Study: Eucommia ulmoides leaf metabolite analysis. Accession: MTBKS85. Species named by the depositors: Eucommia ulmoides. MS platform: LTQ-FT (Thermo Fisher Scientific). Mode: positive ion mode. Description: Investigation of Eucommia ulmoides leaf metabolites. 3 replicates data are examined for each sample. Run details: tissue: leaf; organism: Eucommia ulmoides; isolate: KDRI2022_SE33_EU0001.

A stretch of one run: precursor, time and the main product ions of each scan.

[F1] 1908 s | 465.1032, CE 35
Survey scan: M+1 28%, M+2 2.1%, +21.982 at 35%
303.073=100.0%

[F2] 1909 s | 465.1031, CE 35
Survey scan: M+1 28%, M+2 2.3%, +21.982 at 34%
303.078=100.0%

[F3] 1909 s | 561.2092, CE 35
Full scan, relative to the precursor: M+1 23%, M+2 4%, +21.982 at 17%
188.014=10.9%;
205.100=25.7%;
363.201=19.7%;
381.175=33.6%;
399.042=100.0%;
429.203=10.2%;
441.256=6.9%;
441.974=4.2%;
457.420=5.0%;
543.194=23.0%

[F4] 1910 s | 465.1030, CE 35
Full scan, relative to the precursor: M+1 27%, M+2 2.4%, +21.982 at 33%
303.098=100.0%

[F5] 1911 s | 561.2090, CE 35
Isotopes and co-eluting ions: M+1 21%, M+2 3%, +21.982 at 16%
367.304=15.2%;
381.123=52.4%;
399.192=100.0%;
428.210=23.6%;
429.331=16.9%;
457.379=26.3%;
473.140=20.2%;
517.186=22.2%;
529.283=20.7%;
543.227=79.6%

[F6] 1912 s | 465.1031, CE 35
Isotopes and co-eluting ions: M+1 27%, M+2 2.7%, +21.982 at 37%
303.081=100.0%

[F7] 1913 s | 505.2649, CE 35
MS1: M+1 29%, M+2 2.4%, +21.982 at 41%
175.202=11.3%;
193.204=11.5%;
211.107=100.0%;
278.137=11.7%;
303.134=12.3%;
372.931=51.0%;
406.105=12.2%;
423.353=78.2%;
424.260=9.6%;
487.338=6.1%

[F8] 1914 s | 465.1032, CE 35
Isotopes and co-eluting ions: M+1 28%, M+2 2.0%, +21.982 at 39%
303.083=100.0%

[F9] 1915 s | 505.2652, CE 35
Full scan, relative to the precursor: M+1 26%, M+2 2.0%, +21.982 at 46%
175.218=10.9%;
193.217=11.2%;
211.192=100.0%;
273.314=10.4%;
278.188=16.1%;
359.270=9.1%;
372.876=48.9%;
406.076=11.9%;
423.321=81.7%;
487.177=10.8%

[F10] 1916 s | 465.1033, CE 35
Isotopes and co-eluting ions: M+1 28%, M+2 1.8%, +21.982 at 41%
303.111=100.0%

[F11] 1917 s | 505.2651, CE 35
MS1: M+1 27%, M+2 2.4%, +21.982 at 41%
193.233=13.0%;
211.101=100.0%;
278.213=13.1%;
343.213=12.2%;
359.233=25.8%;
372.927=49.5%;
406.258=19.3%;
423.289=85.8%;
424.135=13.5%;
487.185=22.3%

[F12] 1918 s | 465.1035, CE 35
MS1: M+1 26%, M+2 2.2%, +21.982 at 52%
303.087=100.0%

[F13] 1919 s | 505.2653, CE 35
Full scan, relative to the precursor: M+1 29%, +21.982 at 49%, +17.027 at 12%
193.216=11.9%;
211.201=100.0%;
272.304=13.2%;
343.151=14.7%;
359.350=29.1%;
372.974=43.4%;
406.085=11.7%;
423.332=59.4%;
475.225=15.7%;
487.171=30.9%

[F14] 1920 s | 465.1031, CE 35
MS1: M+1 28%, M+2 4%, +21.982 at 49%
303.087=100.0%

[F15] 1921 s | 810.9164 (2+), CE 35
666.082=12.8%;
679.860=34.3%;
680.610=22.7%;
722.643=14.4%;
736.585=100.0%;
788.089=18.4%;
1065.443=8.1%;
1164.513=17.9%;
1165.544=8.8%;
1221.574=7.6%

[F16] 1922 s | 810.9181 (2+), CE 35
666.081=15.3%;
680.030=52.3%;
722.666=16.1%;
736.590=100.0%;
737.465=8.6%;
787.812=11.4%;
788.567=8.9%;
793.186=7.7%;
1164.561=17.7%;
1165.588=8.9%

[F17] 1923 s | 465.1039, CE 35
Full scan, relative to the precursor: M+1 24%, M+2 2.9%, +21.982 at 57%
303.088=100.0%

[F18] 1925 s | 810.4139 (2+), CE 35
666.080=14.8%;
680.033=48.5%;
722.592=13.2%;
736.569=100.0%;
737.465=7.6%;
787.858=10.0%;
788.579=7.9%;
1164.528=17.1%;
1165.564=8.6%;
1221.556=7.3%

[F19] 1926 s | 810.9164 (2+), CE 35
665.838=14.2%;
679.815=54.6%;
680.497=53.5%;
723.060=14.7%;
736.365=100.0%;
737.020=81.1%;
788.148=30.5%;
793.329=14.7%;
1164.520=32.3%;
1165.577=16.0%

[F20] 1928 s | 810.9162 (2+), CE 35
666.076=13.6%;
680.048=57.4%;
722.572=15.7%;
736.575=100.0%;
787.878=12.4%;
788.639=8.4%;
1065.542=7.7%;
1164.541=17.8%;
1165.516=10.0%;
1221.533=8.1%

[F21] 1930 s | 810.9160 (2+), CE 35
666.118=14.8%;
680.118=56.1%;
722.637=13.8%;
736.579=100.0%;
737.416=10.9%;
788.135=20.1%;
793.265=7.6%;
1065.500=7.9%;
1164.478=16.4%;
1165.541=10.2%

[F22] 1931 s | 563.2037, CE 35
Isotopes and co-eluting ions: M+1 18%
274.138=5.2%;
278.096=49.9%;
291.122=11.1%;
406.131=95.2%;
423.164=100.0%;
431.214=7.7%

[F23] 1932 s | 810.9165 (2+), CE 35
666.047=13.1%;
679.872=32.8%;
680.505=22.3%;
722.392=8.5%;
723.049=9.9%;
736.592=100.0%;
788.132=19.1%;
1065.471=8.1%;
1164.478=17.5%;
1165.557=8.7%

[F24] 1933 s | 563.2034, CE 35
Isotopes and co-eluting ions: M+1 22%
274.109=4.3%;
278.093=49.7%;
291.128=10.1%;
406.138=90.5%;
423.145=100.0%;
431.194=6.1%

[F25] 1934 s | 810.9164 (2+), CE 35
666.058=14.7%;
680.049=55.1%;
722.401=9.6%;
723.039=7.8%;
736.572=100.0%;
737.418=8.7%;
788.158=15.9%;
1065.468=7.4%;
1164.523=18.5%;
1165.547=9.2%

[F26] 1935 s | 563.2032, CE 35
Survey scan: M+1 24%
274.095=4.1%;
278.110=47.5%;
291.154=10.6%;
406.102=88.9%;
423.167=100.0%;
431.197=5.9%

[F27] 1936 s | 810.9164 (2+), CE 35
665.869=9.0%;
680.061=53.6%;
722.626=15.0%;
736.561=100.0%;
737.414=8.2%;
788.087=19.3%;
793.137=8.0%;
1065.452=7.6%;
1164.492=17.0%;
1165.527=8.9%

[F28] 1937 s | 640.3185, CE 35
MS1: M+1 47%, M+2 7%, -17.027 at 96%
428.204=24.4%;
444.267=32.4%;
478.319=24.9%;
550.247=20.3%;
583.228=100.0%;
593.260=31.4%;
596.128=21.7%;
608.267=41.8%;
611.124=30.2%;
622.239=66.3%

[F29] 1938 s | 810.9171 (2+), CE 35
666.098=22.4%;
680.139=79.6%;
722.601=19.7%;
736.380=100.0%;
737.011=67.1%;
788.111=27.1%;
1065.457=11.7%;
1164.506=25.5%;
1165.512=13.5%;
1221.513=10.2%

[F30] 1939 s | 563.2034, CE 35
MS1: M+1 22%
278.115=50.8%;
291.111=10.3%;
406.140=91.7%;
409.066=5.7%;
423.155=100.0%;
431.096=5.4%

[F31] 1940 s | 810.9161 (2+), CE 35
665.800=13.2%;
666.501=13.1%;
680.092=88.4%;
722.623=22.2%;
736.377=100.0%;
737.000=78.0%;
788.120=31.1%;
1065.436=12.6%;
1164.489=29.9%;
1165.548=15.2%

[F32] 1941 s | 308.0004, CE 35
131.068=7.3%;
175.014=9.1%;
179.972=4.0%;
202.040=29.3%;
208.081=7.3%;
209.118=8.6%;
244.052=86.7%;
245.121=12.0%;
266.019=49.0%;
279.990=100.0%

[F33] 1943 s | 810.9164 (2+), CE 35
666.089=14.1%;
680.036=50.5%;
722.585=13.6%;
736.581=100.0%;
737.569=7.7%;
788.127=18.2%;
793.156=7.9%;
1065.471=8.3%;
1164.541=16.6%;
1165.548=10.6%

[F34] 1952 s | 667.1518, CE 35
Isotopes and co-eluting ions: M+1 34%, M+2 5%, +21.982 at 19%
287.071=100.0%;
329.044=4.7%;
415.211=5.5%;
517.120=7.6%;
534.981=80.9%;
623.136=6.3%;
649.121=4.4%

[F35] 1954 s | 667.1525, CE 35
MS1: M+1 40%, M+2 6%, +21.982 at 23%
287.115=100.0%;
329.142=4.8%;
517.176=7.1%;
534.953=80.2%;
623.328=4.9%;
649.084=4.6%

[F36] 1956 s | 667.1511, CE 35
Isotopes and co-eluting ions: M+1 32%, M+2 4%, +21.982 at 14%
287.100=100.0%;
329.167=6.8%;
415.204=5.9%;
517.148=7.2%;
534.482=5.4%;
535.099=74.3%;
623.244=4.6%;
649.080=4.7%

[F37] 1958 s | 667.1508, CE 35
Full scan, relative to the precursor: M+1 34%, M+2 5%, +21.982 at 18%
275.140=4.3%;
287.186=100.0%;
329.116=7.3%;
415.155=15.9%;
510.180=9.4%;
517.100=7.4%;
527.210=8.4%;
534.967=79.2%;
623.279=12.3%;
649.181=13.6%

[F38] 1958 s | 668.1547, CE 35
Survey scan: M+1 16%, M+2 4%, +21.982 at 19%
287.165=33.2%;
288.203=38.5%;
415.185=48.6%;
416.216=65.4%;
510.163=32.2%;
511.197=38.2%;
528.131=45.0%;
535.983=44.6%;
624.241=100.0%;
650.175=83.9%

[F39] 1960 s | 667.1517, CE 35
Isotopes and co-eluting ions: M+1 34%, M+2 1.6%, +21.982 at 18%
275.149=6.7%;
287.145=100.0%;
329.184=6.5%;
415.208=25.7%;
510.336=16.6%;
517.060=9.8%;
527.195=11.2%;
535.109=77.6%;
623.330=19.6%;
649.210=16.7%

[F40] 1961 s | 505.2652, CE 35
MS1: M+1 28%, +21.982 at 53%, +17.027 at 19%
175.206=5.7%;
193.134=5.5%;
211.130=100.0%;
357.148=4.1%;
359.188=5.2%;
372.915=37.6%;
487.302=6.3%

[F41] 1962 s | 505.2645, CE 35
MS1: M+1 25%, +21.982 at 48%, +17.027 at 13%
211.143=100.0%;
359.219=6.1%;
373.033=41.4%

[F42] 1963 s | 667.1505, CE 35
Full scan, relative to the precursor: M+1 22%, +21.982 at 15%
258.187=18.3%;
275.168=29.8%;
382.187=23.3%;
415.136=100.0%;
492.174=19.2%;
509.184=21.7%;
510.220=60.4%;
527.173=51.3%;
623.295=90.7%;
649.257=87.3%

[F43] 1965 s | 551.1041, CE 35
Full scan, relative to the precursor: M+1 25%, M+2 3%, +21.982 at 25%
303.101=100.0%

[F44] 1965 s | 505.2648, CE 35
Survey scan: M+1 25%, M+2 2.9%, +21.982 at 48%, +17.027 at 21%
175.213=9.8%;
211.222=100.0%;
335.213=13.2%;
340.972=11.1%;
343.218=28.7%;
359.246=75.6%;
373.167=85.3%;
459.174=14.4%;
461.150=18.4%;
487.262=25.7%

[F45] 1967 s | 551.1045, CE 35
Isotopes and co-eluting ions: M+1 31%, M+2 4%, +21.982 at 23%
303.087=100.0%

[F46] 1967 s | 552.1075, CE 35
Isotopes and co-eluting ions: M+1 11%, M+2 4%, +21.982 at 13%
303.160=72.9%;
304.092=100.0%;
534.053=5.7%

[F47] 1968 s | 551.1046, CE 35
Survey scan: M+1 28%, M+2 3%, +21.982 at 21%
303.098=100.0%

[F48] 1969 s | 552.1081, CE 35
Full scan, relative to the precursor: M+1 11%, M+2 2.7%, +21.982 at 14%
303.097=60.6%;
304.098=100.0%;
534.079=4.9%

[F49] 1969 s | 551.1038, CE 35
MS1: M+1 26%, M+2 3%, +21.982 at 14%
303.083=100.0%

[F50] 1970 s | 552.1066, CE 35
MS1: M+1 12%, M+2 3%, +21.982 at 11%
303.080=62.4%;
304.086=100.0%;
534.067=5.4%

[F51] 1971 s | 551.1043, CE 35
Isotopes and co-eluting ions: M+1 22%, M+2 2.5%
303.082=100.0%

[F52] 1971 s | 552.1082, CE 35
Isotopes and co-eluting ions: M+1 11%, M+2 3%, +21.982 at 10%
303.153=69.9%;
304.118=100.0%;
534.100=5.3%

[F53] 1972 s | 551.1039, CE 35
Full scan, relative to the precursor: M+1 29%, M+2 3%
303.102=100.0%

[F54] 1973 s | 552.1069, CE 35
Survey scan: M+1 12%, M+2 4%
303.097=61.7%;
304.083=100.0%;
534.033=4.6%

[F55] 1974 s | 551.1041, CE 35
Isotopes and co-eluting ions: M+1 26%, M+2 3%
303.128=100.0%

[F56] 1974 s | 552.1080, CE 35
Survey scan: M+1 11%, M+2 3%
303.082=62.1%;
304.070=100.0%;
534.086=6.2%

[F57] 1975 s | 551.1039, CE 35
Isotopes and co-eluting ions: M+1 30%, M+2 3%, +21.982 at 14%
303.138=100.0%

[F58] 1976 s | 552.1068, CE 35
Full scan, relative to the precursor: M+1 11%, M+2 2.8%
303.144=68.6%;
304.113=100.0%;
534.127=4.9%

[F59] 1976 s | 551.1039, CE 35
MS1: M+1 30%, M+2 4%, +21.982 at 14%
303.069=100.0%

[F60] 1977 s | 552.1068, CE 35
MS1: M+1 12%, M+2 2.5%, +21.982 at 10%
303.156=69.8%;
304.116=100.0%;
534.117=5.4%

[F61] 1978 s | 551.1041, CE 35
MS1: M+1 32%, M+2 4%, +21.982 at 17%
303.103=100.0%

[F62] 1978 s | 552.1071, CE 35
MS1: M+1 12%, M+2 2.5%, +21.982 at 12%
303.148=69.6%;
304.124=100.0%;
534.129=5.7%

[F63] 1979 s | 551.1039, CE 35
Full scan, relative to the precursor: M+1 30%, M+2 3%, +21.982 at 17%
303.103=100.0%

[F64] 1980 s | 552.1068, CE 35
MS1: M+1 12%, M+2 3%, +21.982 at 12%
303.105=63.5%;
304.094=100.0%;
534.151=5.3%

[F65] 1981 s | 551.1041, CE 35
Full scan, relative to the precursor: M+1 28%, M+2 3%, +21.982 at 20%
303.093=100.0%

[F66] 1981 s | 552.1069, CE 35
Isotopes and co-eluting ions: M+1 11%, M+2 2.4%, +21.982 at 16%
303.084=62.4%;
304.084=100.0%;
534.019=5.6%

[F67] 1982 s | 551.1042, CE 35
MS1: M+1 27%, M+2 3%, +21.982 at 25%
303.093=100.0%

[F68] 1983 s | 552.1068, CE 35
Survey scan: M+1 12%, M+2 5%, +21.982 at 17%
303.139=68.9%;
304.132=100.0%;
534.078=5.4%

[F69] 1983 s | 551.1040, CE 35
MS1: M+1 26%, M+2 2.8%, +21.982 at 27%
303.084=100.0%

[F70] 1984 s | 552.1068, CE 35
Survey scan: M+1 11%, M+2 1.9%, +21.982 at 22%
303.104=63.4%;
304.112=100.0%;
534.065=5.7%

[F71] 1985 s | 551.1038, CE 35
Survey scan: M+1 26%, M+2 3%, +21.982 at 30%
303.070=100.0%

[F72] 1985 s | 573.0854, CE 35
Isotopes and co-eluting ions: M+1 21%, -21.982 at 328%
271.089=6.1%;
325.017=21.3%;
487.136=15.5%;
529.088=100.0%

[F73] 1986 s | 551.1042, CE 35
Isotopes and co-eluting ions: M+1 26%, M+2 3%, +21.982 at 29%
303.100=100.0%

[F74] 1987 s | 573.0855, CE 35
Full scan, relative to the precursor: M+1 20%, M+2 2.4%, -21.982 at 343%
271.151=6.3%;
325.041=21.2%;
487.081=16.5%;
529.086=100.0%

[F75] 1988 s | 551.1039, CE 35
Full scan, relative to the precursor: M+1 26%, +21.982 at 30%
303.074=100.0%

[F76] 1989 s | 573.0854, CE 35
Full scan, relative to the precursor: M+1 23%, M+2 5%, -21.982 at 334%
271.068=6.6%;
325.039=21.0%;
487.077=16.2%;
529.082=100.0%

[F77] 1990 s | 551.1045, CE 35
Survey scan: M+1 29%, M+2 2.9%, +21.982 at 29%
303.115=100.0%

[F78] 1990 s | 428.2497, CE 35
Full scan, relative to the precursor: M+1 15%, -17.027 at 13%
133.098=5.5%;
145.048=11.3%;
162.990=22.5%;
217.027=8.4%;
241.067=12.6%;
258.966=51.9%;
276.952=16.1%;
278.816=39.5%;
294.930=100.0%;
410.694=21.2%

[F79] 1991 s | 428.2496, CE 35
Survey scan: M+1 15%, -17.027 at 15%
133.005=6.4%;
145.084=8.3%;
162.956=21.7%;
216.871=8.5%;
241.024=11.5%;
248.916=7.1%;
258.934=46.5%;
276.908=13.6%;
278.839=38.8%;
294.872=100.0%

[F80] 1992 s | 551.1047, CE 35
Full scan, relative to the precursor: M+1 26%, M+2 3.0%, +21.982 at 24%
303.089=100.0%;
533.119=4.4%

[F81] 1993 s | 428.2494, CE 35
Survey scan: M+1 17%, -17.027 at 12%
145.082=8.1%;
162.977=22.2%;
216.898=7.2%;
241.140=8.9%;
248.809=7.0%;
258.973=49.1%;
276.927=16.7%;
278.935=38.8%;
294.898=100.0%;
410.680=17.2%

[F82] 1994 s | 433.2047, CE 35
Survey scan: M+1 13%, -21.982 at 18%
215.134=5.7%;
245.118=13.4%;
275.131=57.6%;
301.199=56.3%;
317.188=6.2%;
335.094=100.0%;
389.253=8.9%

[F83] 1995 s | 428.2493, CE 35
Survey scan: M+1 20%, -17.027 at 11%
144.978=8.7%;
163.038=20.6%;
217.008=6.9%;
241.119=10.7%;
248.773=7.8%;
258.935=53.0%;
276.891=15.9%;
278.929=38.7%;
294.901=100.0%;
410.797=14.8%

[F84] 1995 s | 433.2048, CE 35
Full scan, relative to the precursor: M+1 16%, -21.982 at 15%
215.159=6.7%;
245.154=12.8%;
275.162=50.3%;
301.167=51.0%;
317.136=5.1%;
335.112=100.0%;
389.292=6.9%

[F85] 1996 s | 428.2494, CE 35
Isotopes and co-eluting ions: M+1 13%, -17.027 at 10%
145.029=8.3%;
163.034=22.2%;
216.953=8.0%;
240.988=10.7%;
248.949=5.4%;
259.025=42.6%;
276.982=15.5%;
278.831=38.8%;
294.900=100.0%;
410.769=20.5%

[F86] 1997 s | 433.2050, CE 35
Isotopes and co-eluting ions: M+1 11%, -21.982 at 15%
215.088=4.1%;
245.072=13.6%;
275.103=48.1%;
301.179=49.0%;
335.117=100.0%;
389.140=6.0%

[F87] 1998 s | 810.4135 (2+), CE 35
666.100=15.4%;
680.068=47.5%;
722.638=13.2%;
736.593=100.0%;
737.478=7.6%;
787.901=10.5%;
788.508=8.7%;
1065.515=7.9%;
1164.524=17.6%;
1165.577=8.7%

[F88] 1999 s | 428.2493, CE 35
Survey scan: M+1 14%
133.046=10.2%;
162.882=22.9%;
223.087=6.9%;
241.219=8.1%;
259.097=43.5%;
276.976=18.0%;
278.884=40.8%;
294.915=100.0%;
410.437=22.5%;
411.172=8.9%

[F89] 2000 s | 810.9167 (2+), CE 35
666.050=15.8%;
679.792=31.3%;
680.466=25.9%;
722.617=14.6%;
736.574=100.0%;
787.857=9.7%;
788.565=10.0%;
793.539=9.6%;
1164.545=17.5%;
1165.573=9.9%

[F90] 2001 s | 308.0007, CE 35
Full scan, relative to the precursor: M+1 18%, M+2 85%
131.072=9.2%;
174.988=8.9%;
202.053=31.2%;
208.086=7.4%;
209.144=8.7%;
244.060=88.5%;
245.124=13.1%;
265.954=48.4%;
279.989=100.0%

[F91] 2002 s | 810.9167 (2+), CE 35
666.062=13.7%;
680.072=52.1%;
722.620=13.8%;
736.599=100.0%;
787.874=11.8%;
788.496=9.6%;
793.199=9.3%;
1164.537=17.2%;
1165.529=9.5%;
1221.548=8.1%

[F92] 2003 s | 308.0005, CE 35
131.073=10.5%;
175.014=8.4%;
202.000=27.5%;
208.121=8.1%;
209.094=8.8%;
244.077=90.0%;
245.131=14.4%;
265.925=50.7%;
279.988=100.0%

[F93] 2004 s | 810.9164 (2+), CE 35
665.933=10.5%;
679.884=35.3%;
680.511=21.8%;
722.646=13.9%;
736.584=100.0%;
737.447=7.3%;
788.153=16.1%;
793.588=9.7%;
1164.541=16.6%;
1165.557=9.0%

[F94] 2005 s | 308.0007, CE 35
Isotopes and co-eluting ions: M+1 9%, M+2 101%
131.079=12.5%;
175.100=8.6%;
201.991=27.9%;
208.068=8.3%;
209.159=9.2%;
244.039=85.4%;
245.057=11.4%;
265.955=51.7%;
279.996=100.0%

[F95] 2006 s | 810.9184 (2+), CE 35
665.853=9.8%;
680.075=53.2%;
722.359=9.5%;
723.031=8.3%;
736.593=100.0%;
737.455=8.6%;
788.160=18.0%;
1065.491=8.4%;
1164.517=18.5%;
1221.557=8.1%

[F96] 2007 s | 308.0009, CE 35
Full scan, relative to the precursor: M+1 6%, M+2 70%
131.030=19.5%;
132.138=4.6%;
175.058=8.5%;
202.068=29.8%;
208.097=8.4%;
209.095=10.4%;
244.020=87.6%;
245.053=12.4%;
266.014=53.1%;
280.011=100.0%

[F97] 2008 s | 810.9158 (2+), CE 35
665.862=9.7%;
680.050=53.9%;
722.627=14.0%;
736.564=100.0%;
737.405=11.6%;
788.119=16.7%;
793.224=9.5%;
1164.529=16.6%;
1165.571=10.8%;
1221.566=8.8%

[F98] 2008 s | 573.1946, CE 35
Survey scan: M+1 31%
184.998=14.0%;
271.022=29.9%;
309.182=46.2%;
325.067=27.5%;
411.190=70.1%;
487.135=55.5%;
529.110=100.0%;
542.103=23.1%;
543.228=16.6%;
555.173=12.7%

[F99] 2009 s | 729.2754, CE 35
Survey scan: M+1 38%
339.085=24.3%;
415.248=28.9%;
567.251=35.5%;
589.263=29.5%;
647.554=23.1%;
685.243=37.8%;
699.323=22.2%;
701.289=21.7%;
710.492=24.3%;
711.375=100.0%

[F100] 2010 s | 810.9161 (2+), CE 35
665.842=8.4%;
679.810=29.1%;
680.491=25.4%;
722.656=13.6%;
736.633=100.0%;
787.870=10.3%;
788.543=8.8%;
1065.507=7.1%;
1164.526=14.7%;
1165.552=8.5%

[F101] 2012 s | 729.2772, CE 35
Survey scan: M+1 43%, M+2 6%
339.195=41.7%;
415.290=30.0%;
549.276=26.8%;
567.132=42.8%;
572.322=21.2%;
589.247=24.8%;
685.336=54.0%;
693.287=25.8%;
710.367=32.0%;
711.362=100.0%

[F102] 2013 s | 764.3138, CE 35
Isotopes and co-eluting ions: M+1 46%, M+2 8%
307.057=30.8%;
339.177=68.3%;
357.178=14.3%;
368.976=76.0%;
386.790=9.8%;
531.051=10.4%;
548.741=24.6%;
553.246=64.7%;
554.250=34.2%;
728.844=100.0%

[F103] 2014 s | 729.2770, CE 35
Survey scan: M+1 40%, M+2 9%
339.070=89.7%;
415.287=45.8%;
567.390=44.5%;
571.990=49.5%;
648.258=36.8%;
655.035=57.5%;
685.327=43.8%;
701.443=37.3%;
710.534=36.6%;
711.312=100.0%

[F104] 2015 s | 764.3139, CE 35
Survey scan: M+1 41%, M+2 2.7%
307.066=32.4%;
339.167=75.0%;
357.195=16.1%;
368.979=83.4%;
386.923=12.0%;
548.742=24.3%;
553.215=93.8%;
554.231=78.0%;
728.312=17.4%;
729.023=100.0%

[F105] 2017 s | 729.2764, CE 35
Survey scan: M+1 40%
339.278=19.7%;
415.247=28.0%;
523.332=16.0%;
567.199=24.6%;
589.386=16.7%;
655.389=23.7%;
683.178=28.3%;
685.345=22.8%;
693.163=25.1%;
711.253=100.0%

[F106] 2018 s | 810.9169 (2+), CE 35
666.071=22.0%;
679.819=49.5%;
680.448=41.8%;
722.432=13.9%;
736.356=100.0%;
736.989=75.4%;
788.072=24.1%;
1164.495=26.5%;
1165.515=17.0%;
1221.516=12.1%

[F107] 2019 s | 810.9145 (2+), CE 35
665.874=8.8%;
680.040=53.0%;
722.427=9.2%;
736.565=100.0%;
787.890=10.6%;
788.583=10.4%;
1065.472=8.6%;
1164.499=18.0%;
1165.512=10.4%;
1221.556=7.7%

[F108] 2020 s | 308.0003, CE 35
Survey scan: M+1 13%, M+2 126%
131.051=89.2%;
132.076=14.8%;
174.944=8.8%;
201.972=28.5%;
208.067=7.5%;
209.081=8.6%;
244.075=89.2%;
245.110=14.1%;
265.929=47.3%;
279.989=100.0%

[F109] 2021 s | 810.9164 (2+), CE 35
666.096=13.3%;
680.042=51.3%;
722.628=12.7%;
736.569=100.0%;
787.869=8.3%;
788.580=9.1%;
793.198=8.2%;
1164.539=16.8%;
1165.547=9.2%;
1221.588=7.3%

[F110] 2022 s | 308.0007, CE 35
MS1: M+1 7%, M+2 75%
131.065=55.0%;
132.126=9.3%;
175.079=8.3%;
202.007=30.2%;
208.048=6.8%;
209.081=9.5%;
244.037=91.5%;
245.125=12.6%;
265.972=50.4%;
279.999=100.0%

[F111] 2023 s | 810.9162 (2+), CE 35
666.044=12.9%;
679.836=26.8%;
680.451=24.2%;
722.593=13.7%;
736.562=100.0%;
737.554=9.2%;
787.937=11.8%;
788.561=7.5%;
1164.517=15.4%;
1165.603=7.8%

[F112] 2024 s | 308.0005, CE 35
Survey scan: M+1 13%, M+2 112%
131.031=36.5%;
132.109=7.2%;
174.995=9.0%;
202.052=31.2%;
208.088=6.6%;
209.078=9.2%;
244.020=92.3%;
245.128=12.7%;
266.028=53.3%;
280.081=100.0%

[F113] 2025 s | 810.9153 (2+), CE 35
666.093=14.4%;
680.064=50.3%;
722.609=14.1%;
736.586=100.0%;
737.455=9.2%;
788.059=15.7%;
793.569=7.9%;
1065.453=8.3%;
1164.517=15.9%;
1165.532=8.6%

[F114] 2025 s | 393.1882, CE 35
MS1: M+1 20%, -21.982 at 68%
185.088=8.0%;
201.118=11.2%;
203.138=27.1%;
231.111=9.6%;
273.175=7.8%;
333.287=10.0%;
349.214=19.7%;
369.176=100.0%;
375.178=9.5%;
384.101=7.7%

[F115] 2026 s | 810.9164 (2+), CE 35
665.814=8.2%;
666.458=7.2%;
680.030=50.5%;
722.614=15.4%;
736.584=100.0%;
788.140=18.5%;
1065.455=7.5%;
1164.511=17.2%;
1165.561=8.3%;
1221.553=7.6%

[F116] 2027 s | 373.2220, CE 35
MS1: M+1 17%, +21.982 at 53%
119.105=7.5%;
175.193=14.8%;
193.141=23.6%;
211.179=100.0%;
355.198=10.2%

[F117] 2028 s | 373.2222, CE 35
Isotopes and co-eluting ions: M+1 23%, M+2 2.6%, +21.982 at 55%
119.140=9.6%;
175.178=15.0%;
193.116=25.3%;
211.150=100.0%;
355.210=7.8%

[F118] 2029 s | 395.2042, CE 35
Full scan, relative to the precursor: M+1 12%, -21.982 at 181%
185.095=49.0%;
203.079=20.2%;
233.153=100.0%;
275.168=87.9%;
305.290=19.0%;
335.211=8.6%;
370.857=15.2%;
377.208=28.9%;
379.717=15.1%;
385.742=44.1%
